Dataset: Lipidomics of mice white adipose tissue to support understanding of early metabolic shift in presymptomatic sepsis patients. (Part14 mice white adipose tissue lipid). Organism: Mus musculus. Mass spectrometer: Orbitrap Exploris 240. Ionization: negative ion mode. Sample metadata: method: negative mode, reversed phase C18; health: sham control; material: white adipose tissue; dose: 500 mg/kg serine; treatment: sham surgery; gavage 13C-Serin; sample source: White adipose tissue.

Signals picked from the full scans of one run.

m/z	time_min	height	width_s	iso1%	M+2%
995.093	9.04	2.6e5	5	-	-
863.162	9.04	2.4e5	8	57	64
890.198	9.05	2.9e5	10	79	47
1200.028	9.05	2.6e5	14	-	-
933.204	9.05	2.4e5	9	-	-
202.079	9.06	7.7e5	17	13	-
1071.167	9.07	3.1e5	14	97	-
1196.031	9.07	2.4e5	16	-	-
994.101	9.07	2.2e5	9	-	-
667.141	9.08	2.2e5	13	-	-
748.528	9.09	1.5e6	13	50	-
953.122	9.09	9.0e5	11	94	-
956.121	9.09	4.5e5	11	53	21
1073.167	9.10	2.9e5	14	-	-
1026.071	9.10	2.6e5	9	94	109
221.025	9.11	4.4e5	69	-	-
352.853	9.11	4.1e5	3	-	-
229.920	9.11	3.0e5	67	-	-
1132.061	9.11	2.9e5	11	78	103
1197.031	9.11	2.5e5	14	-	-
1037.099	9.11	2.5e5	5	94	50
1114.137	9.11	2.4e5	8	82	69
1142.086	9.11	2.3e5	9	98	101
1206.059	9.11	2.1e5	14	-	-
1198.029	9.12	3.9e5	15	81	-
955.121	9.14	7.5e5	12	-	-
215.868	9.14	4.3e5	67	-	-
221.842	9.15	4.6e5	70	-	-
846.547	9.15	2.3e5	12	51	-
205.840	9.18	5.4e5	68	-	-
217.866	9.18	2.9e5	69	-	-
207.837	9.19	5.4e5	67	-	-
1046.015	9.25	2.7e5	9	88	-
1048.013	9.26	3.5e5	9	73	58
698.513	9.39	1.3e6	10	45	11
1025.203	9.46	3.2e5	12	-	-
1085.128	9.47	2.0e6	10	104	107
994.181	9.47	3.6e5	12	81	75
966.068	9.48	5.7e5	12	-	-
985.134	9.48	5.5e5	12	48	21
934.214	9.48	5.3e5	10	-	-
872.563	9.48	4.2e5	12	57	19
728.523	9.48	3.6e5	9	40	-
1030.114	9.48	2.9e5	8	-	-
889.251	9.49	4.1e5	9	-	-
934.533	9.49	2.5e5	12	55	-
995.103	9.49	2.5e5	14	-	-
372.901	9.49	2.1e5	112	-	-
1021.099	9.49	2.1e5	12	-	-
979.172	9.50	1.1e6	14	-	-
935.211	9.50	5.8e5	10	62	41
1011.121	9.50	4.0e5	15	42	-
1004.217	9.50	3.3e5	8	92	52
202.079	9.51	1.4e6	14	11	-
863.162	9.51	6.7e5	8	79	62
203.087	9.51	4.6e5	12	-	-
507.121	9.51	2.3e5	9	43	25
1021.199	9.52	2.4e6	14	81	74
983.135	9.52	2.1e6	12	63	-
990.165	9.52	1.9e6	10	75	60
960.079	9.52	1.8e6	13	75	-
975.104	9.52	1.4e6	14	53	23
889.197	9.52	8.6e5	8	89	84
953.121	9.52	4.3e5	12	73	78
890.252	9.52	3.2e5	8	74	-
967.067	9.52	3.1e5	11	-	-
1020.095	9.52	2.8e5	12	-	-
745.115	9.52	2.6e5	8	-	-
746.118	9.52	2.2e5	8	-	-
943.184	9.53	1.8e6	10	86	105
921.150	9.53	1.3e6	8	93	81
970.202	9.53	1.2e6	11	87	74
875.145	9.53	9.3e5	8	82	82
933.214	9.53	6.6e5	10	-	-
461.116	9.53	5.4e5	11	40	28
966.206	9.53	4.4e5	11	-	-
297.047	9.53	2.8e5	25	27	-
1022.097	9.53	2.7e5	13	99	49
849.110	9.53	2.6e5	7	75	71
1031.117	9.53	2.4e5	8	-	-
994.103	9.53	2.1e5	14	-	-
977.170	9.54	1.5e6	14	79	-
981.226	9.54	4.4e5	10	-	-
655.068	9.54	2.6e5	10	59	55
982.225	9.56	5.2e5	8	87	54
1034.067	9.56	4.3e5	14	-	-
1002.089	9.56	3.9e5	14	-	-
596.100	9.56	2.6e5	10	-	-
1036.070	9.56	2.5e5	14	53	-
1070.114	9.57	6.4e5	10	-	-
801.126	9.57	5.9e5	10	-	-
802.127	9.57	5.2e5	10	-	-
595.099	9.58	4.1e5	11	-	-
1073.109	9.60	5.3e5	10	77	54
1080.144	9.60	4.8e5	12	103	91
1071.113	9.61	5.6e5	9	-	-
1095.218	9.61	2.9e5	12	87	-
1019.198	9.61	2.3e5	12	-	-
724.528	9.63	2.7e5	12	-	-
572.481	9.64	5.8e5	8	35	32
